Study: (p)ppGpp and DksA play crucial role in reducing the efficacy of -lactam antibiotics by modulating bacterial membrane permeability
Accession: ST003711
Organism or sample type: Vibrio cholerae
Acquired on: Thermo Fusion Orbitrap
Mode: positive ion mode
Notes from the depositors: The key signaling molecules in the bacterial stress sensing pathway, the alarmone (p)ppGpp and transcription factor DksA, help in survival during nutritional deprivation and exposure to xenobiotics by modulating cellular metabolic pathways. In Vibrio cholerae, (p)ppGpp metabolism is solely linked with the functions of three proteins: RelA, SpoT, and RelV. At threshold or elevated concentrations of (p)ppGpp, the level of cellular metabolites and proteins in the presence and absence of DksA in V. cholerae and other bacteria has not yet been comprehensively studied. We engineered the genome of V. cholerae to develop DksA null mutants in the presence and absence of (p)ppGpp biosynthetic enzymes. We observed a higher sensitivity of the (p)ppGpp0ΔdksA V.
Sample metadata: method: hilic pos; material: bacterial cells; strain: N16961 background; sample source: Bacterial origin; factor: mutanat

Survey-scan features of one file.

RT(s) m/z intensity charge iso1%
341 203.139 1.4e4 - -
341 289.141 1.2e4 - -
341 166.134 1.0e4 - -
341 318.855 9.9e3 - -
341 244.181 9.2e3 - -
341 688.156 9.0e3 - -
341 244.923 8.8e3 - -
341 127.098 8.4e3 - -
341 336.827 7.8e3 - -
341 246.840 7.3e3 - -
341 112.979 7.2e3 - -
341 394.785 6.3e3 - -
341 143.995 6.3e3 - -
341 200.997 6.2e3 - -
341 604.468 6.0e3 - -
341 474.268 5.0e3 - -
341 224.939 4.8e3 - -
343 301.133 3.1e4 - -
343 122.925 2.2e4 - -
343 246.097 2.0e4 - -
343 204.123 1.8e4 - -
343 175.108 1.6e4 - -
343 127.050 1.6e4 - -
343 284.053 1.3e4 - -
343 154.005 1.1e4 - -
343 921.508 1.0e4 - -
343 203.086 8.5e3 - -
343 254.930 7.9e3 - -
343 213.934 7.6e3 - -
343 169.037 7.1e3 - -
343 158.997 6.5e3 - -
343 187.126 5.8e3 - -
344 142.035 2.2e4 - -
344 158.092 1.4e4 - -
344 227.223 1.3e4 - -
344 178.036 8.4e3 - -
344 217.118 7.7e3 - -
344 202.969 7.6e3 - -
344 421.668 7.3e3 - -
344 171.113 7.2e3 - -
344 292.886 6.9e3 - -
344 296.928 6.2e3 - -
344 153.127 5.6e3 - -
344 218.034 5.4e3 - -
344 97.991 5.0e3 - -
344 600.473 4.5e3 - -
344 170.096 4.5e3 - -
346 98.975 1.8e4 - -
346 278.956 1.1e4 - -
346 199.192 1.0e4 - -
346 316.920 8.2e3 - -
346 220.941 7.7e3 - -
346 220.902 7.0e3 - -
346 188.176 6.8e3 - -
346 392.906 6.3e3 - -
346 270.885 6.0e3 - -
346 484.692 5.4e3 - -
346 318.725 5.3e3 - -
346 214.963 5.2e3 - -
346 322.009 5.1e3 - -
346 300.753 4.9e3 - -
346 248.838 4.9e3 - -
346 694.374 4.5e3 - -
348 138.938 5.1e4 - -
348 263.070 4.8e4 - -
348 176.875 4.8e4 - -
348 196.952 3.9e4 - -
348 294.929 3.2e4 - -
348 185.128 3.0e4 - -
348 160.901 2.7e4 - -
348 120.966 2.5e4 - -
348 146.165 2.0e4 - -
348 334.829 1.5e4 - -
348 260.896 1.5e4 - -
348 213.207 1.5e4 - -
348 130.109 1.4e4 - -
348 259.227 1.4e4 - -
348 104.992 1.2e4 - -
348 178.873 1.2e4 - -
348 184.045 1.2e4 - -
348 338.981 1.1e4 - -
348 129.139 9.1e3 - -
348 278.952 8.8e3 - -
348 242.795 7.9e3 - -
348 392.788 7.5e3 - -
348 296.873 7.0e3 - -
348 244.792 6.8e3 - -
348 185.021 6.6e3 - -
348 172.908 5.4e3 - -
348 141.102 4.8e3 - -
350 218.943 5.2e4 - -
350 206.048 1.8e4 - -
350 124.024 1.1e4 - -
350 229.155 8.3e3 - -
350 299.014 6.4e3 - -
350 349.090 5.8e3 - -
350 315.212 4.9e3 - -
351 194.946 4.5e4 - -
351 232.902 3.5e4 - -
351 147.076 3.4e4 - -
351 258.131 3.4e4 - -
351 216.928 2.9e4 - -
351 268.878 2.6e4 - -
351 314.988 2.3e4 - -
351 209.128 2.2e4 - -
351 254.958 1.4e4 - -
351 169.134 1.3e4 - -
351 264.181 8.9e3 - -
351 234.900 8.9e3 - -
351 332.894 8.3e3 - -
351 196.944 8.2e3 - -
351 348.819 7.6e3 - -
351 438.725 7.4e3 - -
351 274.886 7.2e3 - -
351 388.921 6.6e3 - -
351 230.150 6.5e3 - -
351 125.107 4.8e3 - -
353 469.277 3.3e4 - -
353 354.079 2.1e4 - -
353 85.076 1.3e4 - -
353 362.192 8.5e3 - -
353 78.956 8.1e3 - -
353 332.182 8.1e3 - -
353 137.944 7.0e3 - -
353 199.206 6.4e3 - -
353 99.117 5.2e3 - -
355 542.069 6.2e4 - -
355 207.098 4.6e4 - -
355 251.967 4.3e4 - -
355 336.845 1.5e4 - -
355 198.160 1.0e4 - -
355 352.271 9.8e3 - -
355 224.128 9.3e3 - -
355 580.025 8.9e3 - -
355 222.113 8.3e3 - -
355 96.928 6.1e3 - -
355 257.248 5.2e3 - -
355 156.150 4.9e3 - -
355 274.246 4.4e3 - -
357 335.004 6.1e4 - -
357 848.089 5.9e4 1 32
357 139.098 5.5e4 - -
357 235.144 3.5e4 - -
357 757.439 3.4e4 1 35
357 886.045 2.6e4 - -
357 319.030 2.5e4 - -
357 262.912 2.3e4 - -
357 372.960 2.1e4 - -
357 832.116 1.9e4 - -
357 870.071 1.6e4 - -
357 191.103 1.0e4 - -
357 144.927 5.2e3 - -
359 806.079 5.5e4 1 23
359 94.930 3.5e4 - -
359 318.166 3.2e4 - -
359 344.091 3.0e4 - -
359 359.007 3.0e4 - -
359 392.968 2.8e4 - -
359 299.100 2.7e4 - -
359 348.177 2.1e4 - -
359 315.109 2.0e4 - -
359 396.963 1.7e4 - -
359 337.056 1.6e4 - -
359 390.988 1.5e4 - -
359 790.105 1.4e4 - -
359 356.122 9.5e3 - -
359 111.055 6.7e3 - -
360 508.003 3.1e4 - -
360 844.035 1.7e4 - -
360 201.016 1.3e4 - -
360 71.086 8.6e3 - -
360 168.862 4.7e3 - -
362 200.176 6.3e4 - -
362 673.947 6.2e4 - -
362 262.092 6.2e4 - -
362 923.712 4.6e4 1 14
362 220.082 3.0e4 - -
362 137.065 2.4e4 - -
362 193.082 2.3e4 - -
362 923.211 2.3e4 - -
362 574.058 1.8e4 - -
362 386.186 1.7e4 - -
362 215.139 1.7e4 - -
362 192.159 1.4e4 - -
362 328.133 1.3e4 - -
362 334.161 1.0e4 - -
362 208.133 6.9e3 - -
362 329.173 5.9e3 - -
364 620.017 6.3e4 - -
364 189.123 6.3e4 - -
364 193.118 5.3e4 - -
364 923.461 4.2e4 2 64
364 558.063 2.8e4 - -
364 530.069 2.1e4 - -
364 376.102 2.0e4 - -
364 261.928 1.8e4 - -
364 486.042 1.7e4 - -
364 138.055 1.0e4 - -
364 259.213 6.4e3 - -
366 148.540 5.0e4 - -
